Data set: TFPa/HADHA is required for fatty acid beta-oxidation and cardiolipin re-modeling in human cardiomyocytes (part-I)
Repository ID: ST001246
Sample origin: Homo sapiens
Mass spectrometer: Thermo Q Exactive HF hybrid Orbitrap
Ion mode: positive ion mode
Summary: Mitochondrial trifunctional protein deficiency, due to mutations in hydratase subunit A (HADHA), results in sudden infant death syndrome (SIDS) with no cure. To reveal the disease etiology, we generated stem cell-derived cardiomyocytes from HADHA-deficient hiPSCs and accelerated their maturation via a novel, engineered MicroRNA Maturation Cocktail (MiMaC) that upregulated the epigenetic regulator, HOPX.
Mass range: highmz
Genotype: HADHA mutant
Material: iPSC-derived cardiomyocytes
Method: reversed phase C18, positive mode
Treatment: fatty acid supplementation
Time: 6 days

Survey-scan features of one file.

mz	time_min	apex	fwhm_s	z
1591.115	5.51	1.4e5	5	-
1568.642	5.51	1.3e5	4	1
1576.627	5.52	2.1e5	6	-
1969.410	5.52	1.7e5	3	-
1958.905	5.52	1.7e5	3	-
1938.400	5.52	1.6e5	5	-
1946.898	5.52	1.4e5	3	-
1579.625	5.52	1.2e5	3	1
1600.631	5.52	1.2e5	4	-
1986.396	5.52	1.0e5	5	-
1454.101	5.52	8.4e4	4	-
1961.409	5.53	2.3e5	4	1
1452.084	5.53	1.7e5	10	-
1967.417	5.53	1.5e5	4	-
1929.907	5.53	1.1e5	4	-
1602.618	5.53	9.3e4	3	-
1990.403	5.53	5.0e4	3	-
1551.627	5.53	1.8e5	4	-
1938.892	5.53	1.8e5	2	-
1956.914	5.53	1.8e5	3	-
1590.626	5.53	1.6e5	2	-
1926.898	5.53	1.4e5	2	-
1566.614	5.53	1.2e5	2	-
1977.903	5.53	1.1e5	4	-
1979.392	5.53	1.1e5	4	-
1919.387	5.53	1.1e5	4	1
1553.610	5.53	9.7e4	3	-
1636.142	5.53	9.3e4	5	-
1201.879	5.54	3.4e5	7	-
1936.404	5.54	1.8e5	4	1
1565.634	5.54	1.2e5	6	-
1904.395	5.54	1.2e5	4	-
1972.391	5.54	1.0e5	3	-
1592.606	5.54	8.5e4	5	2
1481.128	5.55	3.3e5	4	-
1910.388	5.55	1.6e5	2	-
1530.599	5.55	1.6e5	3	-
1561.633	5.55	1.4e5	5	-
1923.884	5.55	1.4e5	3	-
1932.392	5.55	1.4e5	5	-
1900.372	5.55	1.3e5	6	-
1628.185	5.55	1.2e5	3	-
1931.897	5.55	1.2e5	5	1
1555.610	5.55	1.1e5	4	-
1491.064	5.55	1.0e5	4	-
1214.887	5.55	9.6e4	3	-
1601.622	5.55	8.5e4	3	-
1528.598	5.56	1.4e5	3	-
1548.627	5.56	1.1e5	6	-
1889.857	5.57	9.8e4	3	2
1901.371	5.58	3.0e5	3	1
1485.078	5.58	2.9e5	5	-
1466.048	5.58	2.5e5	3	1
1492.069	5.58	2.3e5	2	1
1626.235	5.58	2.2e5	3	-
1924.874	5.58	2.2e5	8	-
1901.874	5.58	2.2e5	3	2
1925.374	5.58	2.2e5	6	1
1935.893	5.58	2.0e5	6	-
1889.367	5.58	1.9e5	3	1
1912.876	5.58	1.9e5	4	1
1567.616	5.58	1.9e5	6	1
1911.384	5.58	1.9e5	4	2
1542.605	5.58	1.9e5	6	1
1948.389	5.58	1.8e5	3	-
1913.368	5.58	1.8e5	7	1
1904.363	5.58	1.7e5	3	-
1899.367	5.58	1.7e5	8	-
1899.872	5.58	1.7e5	7	1
1962.873	5.58	1.7e5	6	-
1949.890	5.58	1.6e5	2	-
1550.586	5.58	1.6e5	3	-
1279.825	5.58	1.5e5	3	-
1517.598	5.58	1.5e5	2	1
1544.577	5.58	1.4e5	4	-
1532.589	5.58	1.3e5	3	-
1885.355	5.58	1.3e5	4	1
1632.124	5.58	1.3e5	3	-
1958.864	5.58	1.3e5	3	-
1474.103	5.58	1.3e5	5	1
1882.365	5.58	1.2e5	5	-
1508.575	5.58	1.2e5	3	1
1885.870	5.58	1.2e5	3	-
1868.855	5.58	1.2e5	2	-
1969.880	5.58	1.1e5	9	-
1524.602	5.58	1.1e5	5	-
1856.848	5.58	7.3e4	2	-
1973.372	5.58	6.9e4	2	-
1265.806	5.58	6.6e4	3	-
1874.357	5.58	6.0e4	2	-
1903.868	5.59	1.7e5	4	1
1892.354	5.59	1.6e5	4	1
1926.867	5.59	1.7e5	5	2
1555.587	5.59	1.7e5	3	-
1952.870	5.59	1.6e5	7	2
1951.365	5.59	1.5e5	6	-
1882.862	5.59	1.1e5	5	-
1608.114	5.60	3.4e5	13	1
1940.883	5.60	2.1e5	10	-
1916.368	5.60	2.1e5	5	1
1568.115	5.60	2.1e5	3	-
1916.866	5.60	1.9e5	6	2
1905.365	5.60	1.5e5	6	2
1893.862	5.60	1.4e5	7	1
1605.164	5.60	1.4e5	3	-
1533.580	5.60	1.3e5	4	-
1964.865	5.60	1.0e5	4	1
1967.360	5.60	9.1e4	3	-
1883.353	5.60	9.1e4	2	-
1963.359	5.60	7.7e4	4	-
1487.290	5.60	7.1e4	3	-
1905.353	5.61	1.7e5	5	2
1937.854	5.61	1.4e5	5	1
1976.861	5.61	8.8e4	3	-
1567.586	5.61	7.7e4	2	-
1558.584	5.62	2.9e5	5	1
1944.870	5.62	2.7e5	5	2
1952.376	5.62	1.7e5	6	1
1894.362	5.62	1.6e5	7	2
1536.393	5.62	1.2e5	3	1
1967.868	5.62	1.0e5	4	1
1569.579	5.62	1.0e5	4	-
1941.861	5.63	3.4e5	4	2
1590.167	5.63	2.4e5	5	1
1928.373	5.63	2.2e5	6	1
1547.590	5.63	2.2e5	5	1
1895.867	5.63	2.0e5	5	2
1953.859	5.63	1.9e5	4	2
1630.181	5.63	1.7e5	3	1
1951.868	5.63	1.6e5	6	-
1574.039	5.63	1.5e5	3	-
1912.370	5.63	1.5e5	8	-
1473.096	5.63	1.5e5	2	-
1936.365	5.63	1.4e5	5	1
1915.361	5.63	1.4e5	4	-
1556.598	5.63	1.3e5	5	-
1443.040	5.63	1.2e5	5	-
1962.364	5.63	1.1e5	7	-
1562.568	5.63	4.1e4	3	-
1550.121	5.64	3.3e5	6	-
1939.867	5.64	2.3e5	5	-
1548.083	5.64	2.0e5	3	-
1927.866	5.64	1.9e5	5	1
1512.322	5.64	1.9e5	4	1
1557.579	5.64	1.7e5	4	-
1949.853	5.64	1.2e5	3	-
1966.365	5.64	1.1e5	4	-
1883.864	5.64	1.1e5	3	-
1513.391	5.64	8.6e4	4	-
1969.362	5.64	7.6e4	4	1
1685.158	5.64	3.5e5	3	1
1929.863	5.64	3.2e5	5	2
1895.370	5.64	2.0e5	5	1
1534.588	5.64	1.8e5	7	1
1582.078	5.64	1.7e5	3	1
1493.156	5.64	1.6e5	4	-
1554.579	5.64	1.3e5	2	-
1545.582	5.64	1.2e5	5	2
1950.351	5.64	9.7e4	3	-
1959.348	5.64	6.6e4	2	2
1566.575	5.64	6.4e4	3	-
1975.853	5.64	6.0e4	3	-
1886.865	5.64	5.9e4	5	-
1557.068	5.65	3.1e5	3	-
1661.157	5.65	1.9e5	4	1
1935.864	5.65	1.9e5	6	1
1570.084	5.65	1.3e5	2	1
1522.592	5.65	1.3e5	3	1
1560.595	5.65	1.2e5	6	1
1925.866	5.65	1.2e5	9	-
1963.857	5.65	1.1e5	5	-
1573.102	5.65	9.8e4	4	-
1960.854	5.65	9.0e4	4	1
1707.142	5.65	8.3e4	3	1
1579.047	5.65	7.8e4	2	-
1980.356	5.65	7.2e4	4	-
1538.586	5.65	6.8e4	2	-
1712.176	5.65	6.1e4	3	-
1602.043	5.65	5.2e4	3	-
1521.597	5.66	8.0e4	4	-
1637.152	5.66	6.9e4	2	-
1884.884	5.66	6.0e4	3	-
1977.365	5.66	5.7e4	5	-
1438.149	5.67	1.5e5	6	1
1511.613	5.67	8.7e4	2	-
1632.117	5.67	8.2e4	3	-
1978.862	5.67	6.0e4	4	-
1683.146	5.67	5.6e4	2	1
1628.168	5.68	9.7e4	2	1
1570.615	5.68	5.6e4	3	-
1483.180	5.68	5.3e4	2	-
1794.734	5.68	4.7e4	2	-
1794.230	5.68	4.7e4	3	-
1594.628	5.69	6.1e4	2	-
1575.099	5.69	6.1e4	6	-
1556.624	5.69	1.0e5	4	-
1307.795	5.69	9.7e4	2	1
1961.407	5.69	7.1e4	6	-
1541.605	5.69	5.6e4	2	-
1974.884	5.69	4.8e4	3	-
